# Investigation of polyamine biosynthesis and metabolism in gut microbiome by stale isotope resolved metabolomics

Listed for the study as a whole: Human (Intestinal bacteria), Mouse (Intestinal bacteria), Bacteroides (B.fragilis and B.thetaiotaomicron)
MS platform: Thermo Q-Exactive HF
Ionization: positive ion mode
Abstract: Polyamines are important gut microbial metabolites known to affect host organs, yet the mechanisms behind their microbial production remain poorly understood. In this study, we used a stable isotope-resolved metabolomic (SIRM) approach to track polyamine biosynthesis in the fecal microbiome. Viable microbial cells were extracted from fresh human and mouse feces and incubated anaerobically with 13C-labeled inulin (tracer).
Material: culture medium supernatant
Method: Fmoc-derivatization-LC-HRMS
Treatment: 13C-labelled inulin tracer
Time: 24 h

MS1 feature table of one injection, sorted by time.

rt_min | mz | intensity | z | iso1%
15.10 | 114.0915 | 9.7e5 | - | -
15.12 | 101.0713 | 7.8e5 | - | -
15.13 | 88.1126 | 2.8e6 | - | -
15.13 | 114.0915 | 9.5e5 | - | -
15.16 | 114.0915 | 1.1e6 | - | -
15.16 | 88.1126 | 3.0e6 | - | -
15.18 | 389.3619 | 8.4e5 | - | -
15.19 | 130.1999 | 1.0e6 | - | -
15.21 | 88.1126 | 3.0e6 | - | -
15.23 | 130.1193 | 1.3e6 | - | -
15.25 | 130.1202 | 9.8e5 | - | -
15.28 | 80.0501 | 1.5e6 | - | -
15.28 | 101.0713 | 8.3e5 | - | -
15.31 | 114.0915 | 1.0e6 | - | -
15.33 | 88.1126 | 3.0e6 | - | -
15.34 | 130.1203 | 1.0e6 | - | -
15.36 | 130.1186 | 1.2e6 | - | -
15.37 | 80.0500 | 1.3e6 | - | -
15.38 | 131.1561 | 1.6e6 | - | -
15.42 | 88.1125 | 2.9e6 | - | -
15.48 | 130.1192 | 1.3e6 | - | -
15.49 | 88.1126 | 3.0e6 | - | -
15.52 | 131.1561 | 1.6e6 | - | -
15.56 | 114.0915 | 9.1e5 | - | -
15.57 | 88.1125 | 2.9e6 | - | -
15.57 | 124.0870 | 2.0e6 | - | -
15.57 | 131.1560 | 1.7e6 | - | -
15.57 | 431.3516 | 6.9e5 | - | -
15.59 | 88.1125 | 2.5e6 | - | -
15.61 | 80.0500 | 1.4e6 | - | -
15.67 | 88.1125 | 3.0e6 | - | -
15.70 | 130.1992 | 1.3e6 | - | -
15.71 | 101.0713 | 8.8e5 | - | -
15.72 | 130.1192 | 1.3e6 | - | -
15.72 | 131.1567 | 1.2e6 | - | -
15.75 | 80.0501 | 1.4e6 | - | -
15.78 | 114.0916 | 1.0e6 | - | -
15.79 | 131.1561 | 1.7e6 | - | -
15.80 | 130.1994 | 1.3e6 | - | -
15.81 | 130.1182 | 1.1e6 | - | -
